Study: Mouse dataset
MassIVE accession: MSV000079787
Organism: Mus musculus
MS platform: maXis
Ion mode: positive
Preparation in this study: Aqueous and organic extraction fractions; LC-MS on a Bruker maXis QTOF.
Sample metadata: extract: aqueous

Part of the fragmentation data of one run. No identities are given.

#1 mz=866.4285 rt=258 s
284.194 = 100
342.128 = 68
171.112 = 62
244.127 = 46
355.237 = 46
285.195 = 45
120.080 = 42
215.139 = 41
459.214 = 39
718.374 = 38
143.118 = 36
242.153 = 36
857.915 = 36
575.293 = 36
261.116 = 35
313.188 = 35
426.275 = 34
583.331 = 33
197.129 = 32
376.150 = 31
696.359 = 31
863.407 = 30
310.208 = 30
243.132 = 30
244.095 = 29
159.088 = 29
185.128 = 29
129.101 = 28
491.263 = 28
819.414 = 28
316.163 = 27
385.144 = 27
670.347 = 26
110.073 = 26
864.476 = 26
217.094 = 26

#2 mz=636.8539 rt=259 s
173.128 = 100
201.123 = 61
129.103 = 35
260.196 = 22
229.117 = 21
110.070 = 17
155.081 = 17
147.114 = 17
358.160 = 15
101.070 = 13
130.086 = 13
301.149 = 13
283.137 = 13
136.075 = 12
174.131 = 11
186.123 = 10
172.108 = 10
120.081 = 9
128.107 = 9
183.077 = 9
185.092 = 9
632.006 = 8
182.092 = 8
235.105 = 8
400.217 = 8
159.091 = 8
202.125 = 8
213.084 = 8
259.091 = 8
499.286 = 7
183.149 = 7
337.185 = 7
402.271 = 7
230.116 = 7
272.124 = 7
154.098 = 7

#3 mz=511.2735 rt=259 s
129.102 = 100
201.122 = 98
157.133 = 87
171.113 = 65
185.126 = 54
120.081 = 48
175.119 = 48
272.126 = 44
110.072 = 43
284.195 = 38
143.117 = 36
157.099 = 35
229.154 = 35
300.157 = 32
199.179 = 30
272.167 = 30
495.274 = 30
235.105 = 27
213.091 = 26
494.272 = 26
229.119 = 25
202.125 = 24
136.073 = 23
183.079 = 23
216.098 = 22
172.110 = 21
344.145 = 21
419.236 = 21
255.141 = 21
158.094 = 20
156.076 = 19
276.164 = 19
231.103 = 18
259.138 = 18
173.129 = 18
347.204 = 18

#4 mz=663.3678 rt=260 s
233.165 = 100
390.201 = 79
261.157 = 60
120.080 = 59
215.137 = 55
129.103 = 51
243.134 = 44
173.126 = 32
244.164 = 31
234.168 = 31
226.152 = 31
197.130 = 30
622.031 = 30
159.088 = 30
201.124 = 28
187.143 = 26
143.117 = 25
231.097 = 24
503.285 = 23
268.164 = 23
217.080 = 23
136.076 = 22
199.178 = 22
344.155 = 22
110.072 = 22
186.123 = 21
313.146 = 21
101.074 = 20
181.094 = 20
229.118 = 20
188.071 = 19
229.151 = 19
157.132 = 18
427.256 = 18
415.230 = 18
380.187 = 18

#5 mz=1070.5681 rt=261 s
1070.570 = 100
951.511 = 38
838.429 = 27
952.509 = 20
509.269 = 20
839.430 = 16
481.279 = 14
294.180 = 14
725.351 = 13
933.492 = 10
438.231 = 9
596.307 = 9
855.490 = 9
680.351 = 9
934.503 = 9
707.340 = 9
912.498 = 8
953.519 = 8
821.415 = 8
482.279 = 8
708.336 = 8
810.440 = 8
578.294 = 7
793.428 = 7
313.148 = 7
323.207 = 7
726.365 = 7
363.208 = 7
266.183 = 7
321.158 = 6
977.932 = 6
698.351 = 6
913.495 = 6
820.421 = 6
597.322 = 6
253.112 = 6

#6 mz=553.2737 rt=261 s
201.122 = 100
120.080 = 66
129.102 = 58
155.082 = 42
173.128 = 38
229.156 = 32
229.117 = 26
136.076 = 25
147.112 = 23
171.075 = 23
141.100 = 22
215.136 = 22
159.091 = 21
217.130 = 21
326.173 = 20
199.179 = 20
183.114 = 19
101.068 = 19
110.072 = 18
213.088 = 18
184.105 = 18
187.104 = 17
201.086 = 17
261.166 = 16
157.102 = 16
195.088 = 16
200.138 = 16
203.119 = 16
237.123 = 16
504.248 = 16
185.050 = 16
353.154 = 16
373.147 = 15
286.118 = 15
254.141 = 15
487.244 = 15

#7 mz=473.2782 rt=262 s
120.081 = 100
143.118 = 62
175.118 = 42
185.091 = 39
157.097 = 38
314.690 = 35
201.122 = 31
173.128 = 29
444.290 = 27
215.114 = 27
171.112 = 26
136.075 = 25
298.174 = 25
167.083 = 25
331.208 = 22
315.190 = 21
121.085 = 21
110.071 = 21
159.091 = 19
158.095 = 18
280.166 = 18
129.102 = 16
314.179 = 16
155.081 = 14
263.137 = 13
232.139 = 12
245.129 = 12
217.135 = 11
226.119 = 11
255.147 = 11
199.177 = 11
300.197 = 11
299.181 = 10
185.164 = 10
243.134 = 10
116.069 = 9

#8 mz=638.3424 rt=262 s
201.124 = 100
173.128 = 99
260.195 = 90
254.149 = 59
147.112 = 57
155.080 = 55
172.107 = 55
272.159 = 54
129.101 = 54
215.138 = 51
237.122 = 47
130.086 = 46
272.122 = 46
110.070 = 45
284.125 = 42
154.098 = 41
120.079 = 40
136.076 = 39
173.093 = 36
189.067 = 36
229.120 = 36
197.127 = 32
327.199 = 32
186.123 = 32
212.102 = 32
290.119 = 30
185.165 = 29
256.128 = 28
245.075 = 28
183.074 = 28
240.134 = 28
260.105 = 27
283.139 = 27
187.145 = 27
244.132 = 27
127.087 = 26

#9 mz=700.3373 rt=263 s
219.134 = 100
129.103 = 99
216.096 = 81
227.174 = 73
272.121 = 70
215.135 = 67
205.100 = 64
199.179 = 62
110.070 = 52
302.152 = 52
159.097 = 50
228.133 = 50
244.092 = 50
185.093 = 47
187.107 = 47
521.208 = 46
201.123 = 46
242.147 = 46
254.150 = 45
157.132 = 45
136.074 = 42
301.159 = 42
130.103 = 42
677.303 = 42
155.080 = 41
258.147 = 41
157.097 = 41
171.112 = 40
191.115 = 40
211.141 = 40
511.241 = 40
552.261 = 40
104.052 = 39
284.166 = 39
484.224 = 39
102.058 = 38

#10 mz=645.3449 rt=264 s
229.098 = 100
201.106 = 79
153.103 = 58
120.080 = 57
169.097 = 44
376.172 = 33
155.083 = 28
129.102 = 25
231.098 = 25
233.161 = 25
186.124 = 24
229.149 = 24
272.171 = 23
469.251 = 21
183.149 = 21
211.142 = 20
187.144 = 20
245.128 = 19
197.128 = 19
175.117 = 19
159.091 = 19
203.098 = 19
282.176 = 19
156.084 = 18
217.133 = 18
141.101 = 18
216.100 = 18
401.185 = 18
110.072 = 17
395.219 = 17
185.164 = 17
355.202 = 17
230.105 = 17
513.263 = 17
341.175 = 17
187.103 = 16

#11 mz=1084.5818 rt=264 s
1084.581 = 100
966.532 = 43
965.517 = 33
852.430 = 32
327.162 = 29
912.490 = 27
610.326 = 24
523.296 = 23
510.257 = 22
524.293 = 22
351.193 = 21
739.362 = 21
853.442 = 21
505.273 = 17
740.361 = 16
230.114 = 16
197.138 = 15
294.178 = 15
1082.442 = 15
256.133 = 14
240.100 = 13
259.096 = 13
721.363 = 13
478.256 = 13
266.181 = 12
526.286 = 12
479.250 = 12
312.156 = 12
438.218 = 12
249.167 = 12
1029.464 = 12
891.431 = 11
1080.552 = 11
560.260 = 11
624.325 = 11
457.244 = 11

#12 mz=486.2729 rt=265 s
136.075 = 100
110.072 = 92
120.080 = 81
201.124 = 72
199.179 = 69
175.117 = 58
173.126 = 56
147.115 = 52
401.295 = 51
159.089 = 51
197.126 = 50
129.103 = 49
244.164 = 45
242.145 = 44
213.088 = 42
227.104 = 41
294.169 = 40
243.131 = 39
185.093 = 39
235.112 = 38
198.125 = 37
187.104 = 36
169.100 = 35
277.136 = 35
159.112 = 35
228.132 = 34
171.111 = 34
215.140 = 33
130.086 = 33
245.130 = 33
155.083 = 33
199.107 = 33
214.091 = 33
371.193 = 32
185.164 = 31
183.151 = 31

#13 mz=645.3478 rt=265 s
201.104 = 100
229.100 = 82
376.167 = 63
153.101 = 60
255.145 = 34
129.102 = 31
272.172 = 26
120.080 = 24
183.150 = 23
231.096 = 23
127.086 = 18
175.118 = 18
200.137 = 17
219.079 = 17
215.136 = 17
230.103 = 17
214.118 = 16
586.329 = 16
202.103 = 15
185.164 = 15
203.100 = 14
159.090 = 14
377.174 = 14
169.100 = 14
169.135 = 14
233.161 = 14
330.137 = 13
229.152 = 13
300.187 = 13
155.083 = 12
282.179 = 12
167.081 = 12
262.151 = 12
186.124 = 11
226.116 = 11
216.099 = 11

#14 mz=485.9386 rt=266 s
129.102 = 100
110.071 = 94
120.081 = 86
294.165 = 83
243.136 = 59
215.138 = 49
169.135 = 48
175.118 = 47
136.077 = 45
197.128 = 40
401.284 = 39
201.124 = 38
173.127 = 37
159.094 = 36
171.110 = 36
213.087 = 34
227.102 = 33
147.110 = 33
314.132 = 33
143.119 = 31
183.146 = 31
277.133 = 30
272.176 = 30
235.115 = 29
249.141 = 29
157.098 = 28
187.080 = 27
116.068 = 27
321.157 = 27
269.125 = 27
158.088 = 25
234.116 = 25
159.109 = 25
298.145 = 25
266.171 = 25
147.044 = 25

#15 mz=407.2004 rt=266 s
120.081 = 100
129.102 = 30
294.183 = 21
110.071 = 18
143.081 = 15
201.120 = 15
217.135 = 14
159.091 = 14
173.128 = 13
155.083 = 13
377.136 = 13
245.128 = 13
225.113 = 12
130.104 = 12
147.114 = 12
253.194 = 11
346.191 = 11
297.141 = 10
132.080 = 10
313.102 = 10
143.116 = 10
258.145 = 10
319.116 = 10
175.121 = 10
274.153 = 10
170.062 = 10
187.084 = 10
350.112 = 10
121.083 = 10
207.114 = 10
217.089 = 9
276.107 = 9
276.178 = 9
136.076 = 9
211.098 = 9
213.092 = 9

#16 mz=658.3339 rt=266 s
143.118 = 100
129.102 = 92
219.136 = 85
171.113 = 82
272.159 = 74
228.134 = 62
136.074 = 58
175.116 = 57
199.181 = 53
189.092 = 48
213.086 = 47
341.222 = 46
110.071 = 45
244.167 = 45
366.182 = 40
120.082 = 40
226.119 = 39
242.147 = 39
183.146 = 38
147.111 = 38
251.151 = 37
529.273 = 37
173.127 = 37
245.128 = 36
655.826 = 35
215.139 = 34
127.085 = 34
201.121 = 33
169.099 = 33
368.117 = 33
185.089 = 32
286.146 = 32
385.241 = 32
481.202 = 32
655.337 = 31
188.070 = 30

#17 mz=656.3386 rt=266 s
143.119 = 100
272.162 = 89
136.075 = 75
110.073 = 68
120.081 = 64
129.100 = 59
155.080 = 57
226.118 = 49
197.127 = 47
213.087 = 47
219.131 = 46
171.112 = 45
201.123 = 43
183.146 = 42
341.218 = 42
227.106 = 42
419.222 = 41
215.140 = 40
199.072 = 37
209.095 = 34
228.137 = 34
242.150 = 34
311.173 = 34
656.347 = 33
481.197 = 33
329.185 = 32
627.295 = 30
185.096 = 29
383.198 = 29
181.060 = 29
270.109 = 29
169.133 = 29
326.171 = 29
211.143 = 28
451.236 = 28
157.134 = 28

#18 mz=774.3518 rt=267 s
388.100 = 100
501.183 = 59
572.215 = 48
231.061 = 48
473.186 = 46
625.795 = 41
273.070 = 32
662.334 = 30
661.831 = 25
120.080 = 24
185.127 = 24
158.043 = 22
626.292 = 22
129.102 = 20
389.097 = 20
243.133 = 17
201.121 = 17
203.065 = 16
272.165 = 15
240.132 = 15
474.192 = 14
662.838 = 14
185.091 = 14
574.225 = 13
171.111 = 13
221.092 = 13
619.274 = 13
493.722 = 13
187.105 = 13
211.143 = 13
227.100 = 12
229.150 = 12
159.093 = 12
203.134 = 11
329.196 = 11
298.141 = 11

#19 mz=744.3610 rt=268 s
283.175 = 100
247.109 = 83
529.281 = 81
331.125 = 68
402.162 = 62
260.088 = 58
515.242 = 50
129.102 = 50
120.082 = 44
186.123 = 34
136.075 = 33
286.104 = 33
384.151 = 33
313.106 = 30
235.113 = 29
357.146 = 28
213.090 = 28
177.103 = 27
227.101 = 27
187.144 = 26
130.105 = 26
530.284 = 25
284.174 = 24
201.123 = 24
227.176 = 24
328.187 = 23
226.118 = 23
260.142 = 22
155.081 = 22
374.167 = 22
147.114 = 22
432.222 = 22
145.060 = 22
244.092 = 22
516.247 = 21
258.112 = 21

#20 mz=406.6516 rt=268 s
120.080 = 100
110.071 = 32
129.103 = 26
159.092 = 22
173.128 = 20
143.117 = 18
147.111 = 16
201.122 = 16
136.075 = 15
330.126 = 15
222.116 = 15
104.052 = 14
167.081 = 13
127.088 = 13
132.084 = 13
143.080 = 13
166.086 = 13
217.137 = 13
351.200 = 13
121.086 = 12
156.100 = 12
169.137 = 12
231.027 = 11
158.094 = 11
239.105 = 11
274.081 = 11
177.104 = 11
193.098 = 11
235.106 = 11
399.221 = 11
382.125 = 11
227.121 = 11
356.156 = 11
155.083 = 10
276.137 = 10
248.125 = 10

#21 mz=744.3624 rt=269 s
283.176 = 100
529.275 = 70
247.110 = 68
129.103 = 43
402.163 = 41
260.087 = 38
331.122 = 30
530.279 = 28
286.104 = 26
284.180 = 24
515.249 = 24
357.141 = 22
186.123 = 19
328.188 = 18
384.151 = 17
120.079 = 16
173.126 = 16
399.193 = 15
110.073 = 14
145.061 = 14
155.080 = 14
404.176 = 14
215.141 = 13
628.342 = 13
185.094 = 13
328.147 = 13
216.101 = 13
243.127 = 13
516.247 = 12
614.317 = 12
531.274 = 12
382.242 = 12
261.091 = 11
356.157 = 11
300.090 = 10
316.157 = 10

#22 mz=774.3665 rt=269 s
625.792 = 100
185.128 = 76
501.180 = 58
157.132 = 55
473.186 = 51
626.297 = 45
120.080 = 45
661.842 = 40
388.099 = 38
129.101 = 35
136.074 = 33
661.335 = 33
110.074 = 32
229.154 = 31
155.082 = 28
159.091 = 28
273.070 = 28
219.078 = 28
227.100 = 26
203.063 = 23
231.063 = 23
215.139 = 22
455.172 = 22
626.789 = 21
772.405 = 21
568.253 = 21
158.043 = 19
401.170 = 19
479.726 = 19
493.719 = 19
244.094 = 18
627.293 = 18
617.282 = 18
201.123 = 18
368.160 = 17
247.111 = 17

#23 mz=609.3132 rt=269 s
129.102 = 100
120.081 = 73
110.072 = 67
244.165 = 62
201.121 = 56
245.074 = 56
173.125 = 53
136.076 = 49
215.138 = 47
211.145 = 44
156.078 = 43
159.091 = 42
285.156 = 42
183.113 = 41
228.130 = 35
227.103 = 34
175.120 = 33
187.102 = 33
213.086 = 32
243.140 = 31
255.143 = 31
551.271 = 31
197.128 = 30
205.095 = 30
357.177 = 30
325.183 = 30
212.103 = 29
262.118 = 29
298.114 = 29
127.086 = 28
396.158 = 28
185.125 = 28
251.150 = 28
227.175 = 28
155.084 = 28
488.279 = 28

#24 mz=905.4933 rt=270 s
592.295 = 100
905.493 = 80
340.187 = 75
227.102 = 75
318.164 = 61
593.298 = 42
503.250 = 41
653.379 = 40
693.346 = 33
441.229 = 33
475.256 = 31
540.299 = 31
901.398 = 26
538.252 = 26
199.107 = 26
251.125 = 26
213.160 = 25
341.191 = 25
279.116 = 24
567.228 = 22
197.132 = 22
816.436 = 21
703.358 = 21
541.303 = 20
556.260 = 20
244.131 = 20
277.156 = 20
552.332 = 18
300.152 = 18
816.425 = 18
136.078 = 18
903.408 = 18
215.136 = 17
817.466 = 17
243.131 = 16
353.164 = 16

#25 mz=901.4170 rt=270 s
229.153 = 100
318.165 = 89
566.240 = 45
242.109 = 40
199.109 = 35
901.413 = 31
584.251 = 30
373.206 = 28
419.173 = 26
345.210 = 25
350.154 = 23
260.122 = 23
465.234 = 23
279.116 = 23
592.300 = 23
348.136 = 19
185.092 = 19
230.155 = 18
437.178 = 18
585.259 = 17
355.198 = 17
288.130 = 16
340.179 = 16
883.401 = 15
171.111 = 15
221.115 = 15
251.119 = 15
556.250 = 15
120.082 = 14
306.143 = 14
187.106 = 14
300.157 = 14
653.378 = 13
175.112 = 13
319.164 = 12
282.138 = 12

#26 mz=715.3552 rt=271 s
136.076 = 100
215.139 = 43
415.185 = 37
344.144 = 36
129.101 = 34
197.125 = 33
486.220 = 30
102.055 = 23
286.139 = 23
120.080 = 21
187.107 = 20
110.070 = 20
299.170 = 19
253.119 = 19
599.335 = 18
173.126 = 18
230.116 = 17
185.093 = 17
256.157 = 17
242.152 = 17
231.059 = 17
316.164 = 16
245.079 = 16
207.113 = 16
244.164 = 16
137.079 = 15
157.095 = 15
155.082 = 15
169.095 = 15
428.249 = 14
511.246 = 14
586.772 = 14
199.181 = 14
229.118 = 14
240.097 = 14
171.074 = 14

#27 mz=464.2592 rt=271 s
129.102 = 100
120.080 = 95
200.138 = 54
175.118 = 50
254.124 = 34
110.071 = 33
136.076 = 32
183.111 = 30
201.120 = 29
155.081 = 28
197.126 = 27
191.118 = 25
227.104 = 24
147.112 = 23
130.087 = 22
185.092 = 21
186.083 = 21
219.115 = 20
116.071 = 19
153.100 = 19
277.155 = 19
207.113 = 18
454.249 = 18
235.109 = 18
130.066 = 17
228.133 = 17
216.100 = 17
173.128 = 17
215.140 = 17
243.134 = 17
360.195 = 16
229.122 = 16
121.082 = 16
104.053 = 16
308.131 = 16
174.130 = 15

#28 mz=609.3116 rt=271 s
244.163 = 100
120.081 = 97
110.070 = 86
201.121 = 72
136.075 = 71
185.164 = 67
129.102 = 65
159.089 = 63
187.102 = 61
177.101 = 49
199.105 = 46
102.058 = 45
215.137 = 44
155.081 = 43
246.186 = 42
212.104 = 42
427.180 = 41
156.075 = 41
229.121 = 41
252.137 = 41
173.128 = 40
245.072 = 39
328.114 = 38
229.151 = 38
200.136 = 37
314.173 = 36
185.092 = 35
504.229 = 34
205.098 = 33
506.304 = 33
239.113 = 32
147.114 = 32
186.081 = 32
141.105 = 31
226.149 = 31
227.174 = 30

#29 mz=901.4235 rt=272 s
229.154 = 100
318.167 = 79
260.122 = 51
242.114 = 36
465.238 = 31
345.212 = 31
373.206 = 30
279.117 = 29
901.422 = 27
199.106 = 26
566.239 = 26
185.093 = 24
187.107 = 24
340.186 = 24
251.120 = 23
419.176 = 23
539.236 = 21
584.256 = 20
592.294 = 19
351.165 = 19
110.074 = 18
230.155 = 18
227.107 = 18
288.135 = 17
350.152 = 17
437.192 = 16
374.214 = 15
454.260 = 15
203.100 = 14
556.266 = 14
221.109 = 13
472.279 = 13
120.079 = 13
270.176 = 12
508.255 = 12
355.201 = 12

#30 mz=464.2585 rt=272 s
120.080 = 100
129.102 = 54
110.071 = 43
175.119 = 29
200.139 = 26
136.075 = 26
360.199 = 25
226.115 = 24
173.130 = 23
235.107 = 22
207.112 = 22
201.121 = 20
130.088 = 19
183.111 = 18
192.123 = 17
217.136 = 17
186.087 = 16
158.095 = 16
254.124 = 16
173.091 = 16
229.117 = 15
361.202 = 15
197.128 = 15
199.104 = 15
246.176 = 14
183.149 = 14
103.054 = 14
129.064 = 14
169.061 = 14
191.117 = 13
201.091 = 13
121.086 = 13
337.207 = 12
218.091 = 12
101.072 = 12
226.156 = 12

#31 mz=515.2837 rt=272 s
120.080 = 100
110.072 = 44
462.266 = 43
129.100 = 42
337.251 = 37
175.118 = 36
147.114 = 33
212.103 = 33
227.140 = 27
199.144 = 24
171.112 = 24
463.270 = 23
275.204 = 22
199.109 = 22
217.097 = 20
126.020 = 20
229.120 = 19
340.201 = 19
228.133 = 18
183.150 = 18
201.123 = 18
173.127 = 18
203.113 = 17
339.168 = 17
208.112 = 17
249.127 = 17
229.155 = 16
187.143 = 16
183.109 = 15
185.093 = 15
486.300 = 15
211.145 = 15
437.211 = 15
259.109 = 14
157.135 = 14
155.081 = 14

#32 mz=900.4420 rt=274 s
229.154 = 100
318.164 = 29
373.205 = 27
260.123 = 23
279.115 = 21
242.113 = 20
495.200 = 20
203.101 = 20
345.213 = 19
900.444 = 18
215.137 = 18
230.156 = 18
465.232 = 17
472.282 = 17
120.079 = 17
187.105 = 16
444.278 = 15
175.110 = 15
239.118 = 14
199.105 = 14
566.243 = 14
584.258 = 13
898.448 = 13
288.136 = 13
454.265 = 13
204.107 = 12
775.380 = 12
129.101 = 12
185.089 = 12
244.160 = 12
288.161 = 12
436.251 = 12
242.148 = 12
341.176 = 12
171.112 = 12
270.184 = 12

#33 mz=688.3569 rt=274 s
199.107 = 100
688.358 = 85
215.139 = 84
227.102 = 80
136.074 = 64
129.102 = 59
120.079 = 55
185.166 = 40
644.403 = 35
244.092 = 35
243.135 = 33
187.140 = 33
374.171 = 33
284.158 = 32
228.110 = 31
426.203 = 31
175.117 = 31
200.139 = 31
361.240 = 30
159.113 = 30
147.115 = 29
685.320 = 29
557.276 = 29
230.074 = 28
201.124 = 28
187.108 = 27
641.316 = 27
213.085 = 27
143.117 = 25
311.172 = 25
664.260 = 24
417.196 = 24
200.105 = 24
357.167 = 24
242.146 = 23
229.153 = 23

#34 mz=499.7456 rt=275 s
201.123 = 100
136.076 = 68
129.103 = 36
217.081 = 32
278.152 = 29
120.080 = 28
147.111 = 26
251.104 = 24
159.092 = 21
175.117 = 20
380.142 = 18
202.127 = 16
171.114 = 13
374.214 = 13
110.071 = 13
213.087 = 13
171.076 = 12
189.085 = 11
229.117 = 11
141.102 = 11
187.143 = 11
227.104 = 11
156.100 = 10
137.080 = 10
381.146 = 10
199.105 = 9
347.692 = 9
183.112 = 9
249.158 = 9
200.138 = 9
277.148 = 9
143.116 = 9
279.098 = 9
288.202 = 8
187.109 = 8
132.079 = 8

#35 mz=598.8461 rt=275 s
157.133 = 100
242.149 = 90
342.128 = 74
185.128 = 58
455.212 = 41
136.076 = 32
327.237 = 32
227.101 = 28
229.153 = 24
129.102 = 23
343.138 = 22
110.071 = 21
147.115 = 20
187.072 = 20
120.081 = 19
427.216 = 19
258.142 = 19
159.075 = 16
200.138 = 16
199.107 = 16
421.735 = 16
175.118 = 15
345.138 = 15
275.167 = 15
257.159 = 15
215.137 = 14
456.216 = 14
428.224 = 14
199.177 = 14
130.087 = 13
568.297 = 13
197.124 = 12
278.153 = 12
171.110 = 12
501.331 = 12
388.255 = 11

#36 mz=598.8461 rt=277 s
157.133 = 100
242.149 = 94
342.130 = 94
185.128 = 82
455.210 = 59
227.100 = 31
229.152 = 31
136.074 = 30
129.102 = 22
120.081 = 22
258.141 = 22
275.169 = 22
143.119 = 20
427.217 = 19
229.115 = 18
257.159 = 18
197.128 = 18
243.153 = 17
422.238 = 17
327.240 = 17
199.108 = 17
130.087 = 16
343.136 = 16
388.251 = 15
159.082 = 15
199.179 = 15
227.173 = 15
428.225 = 15
147.112 = 15
278.152 = 15
187.144 = 14
217.131 = 14
155.080 = 13
110.072 = 13
183.115 = 13
215.139 = 13

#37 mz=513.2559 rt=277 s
120.080 = 100
201.123 = 55
175.117 = 32
437.210 = 29
110.071 = 26
173.091 = 20
129.102 = 19
276.133 = 19
165.103 = 17
102.054 = 17
187.106 = 16
213.085 = 16
141.105 = 13
203.101 = 13
228.133 = 13
171.112 = 13
215.137 = 13
229.118 = 13
201.085 = 13
143.077 = 12
312.152 = 12
186.122 = 12
143.117 = 12
259.108 = 12
300.148 = 12
121.083 = 12
343.157 = 11
438.219 = 11
211.113 = 11
214.122 = 11
244.167 = 11
173.126 = 11
187.142 = 10
429.281 = 10
159.093 = 10
274.118 = 10

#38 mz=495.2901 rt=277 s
120.081 = 100
129.103 = 53
110.071 = 43
389.214 = 37
175.117 = 37
201.120 = 35
228.133 = 34
159.090 = 32
233.164 = 31
187.142 = 30
169.059 = 25
173.128 = 24
207.113 = 24
285.157 = 24
200.140 = 23
261.158 = 22
158.093 = 20
171.111 = 18
141.101 = 17
245.069 = 17
226.118 = 16
315.164 = 16
147.113 = 15
217.115 = 15
185.095 = 15
244.134 = 15
132.103 = 15
219.141 = 14
300.162 = 14
199.177 = 14
213.083 = 14
186.089 = 13
253.170 = 13
268.132 = 13
198.130 = 13
351.187 = 13

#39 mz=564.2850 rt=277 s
120.080 = 100
201.123 = 46
219.146 = 43
245.074 = 42
129.102 = 36
183.112 = 34
175.119 = 29
110.071 = 25
211.145 = 25
243.135 = 25
229.122 = 23
169.131 = 20
159.089 = 19
217.081 = 19
392.143 = 18
157.134 = 18
173.128 = 18
235.110 = 18
221.129 = 17
183.148 = 17
147.115 = 17
217.132 = 16
227.103 = 16
242.183 = 15
166.085 = 15
240.134 = 15
138.092 = 14
187.071 = 14
302.154 = 14
101.069 = 13
364.149 = 13
143.118 = 13
211.120 = 13
215.139 = 13
377.201 = 13
357.176 = 12

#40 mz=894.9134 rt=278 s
292.128 = 100
522.272 = 66
136.075 = 57
181.097 = 47
229.154 = 38
894.917 = 33
523.277 = 26
278.154 = 23
120.079 = 18
242.114 = 18
293.130 = 18
260.125 = 17
405.214 = 16
533.276 = 16
185.090 = 15
275.101 = 15
147.112 = 14
376.170 = 14
173.125 = 13
175.115 = 13
217.131 = 13
345.213 = 12
798.378 = 12
444.273 = 12
213.086 = 12
452.222 = 12
157.094 = 12
373.208 = 12
244.127 = 11
534.283 = 11
473.276 = 10
242.149 = 10
129.102 = 10
294.140 = 10
651.315 = 9
270.144 = 9
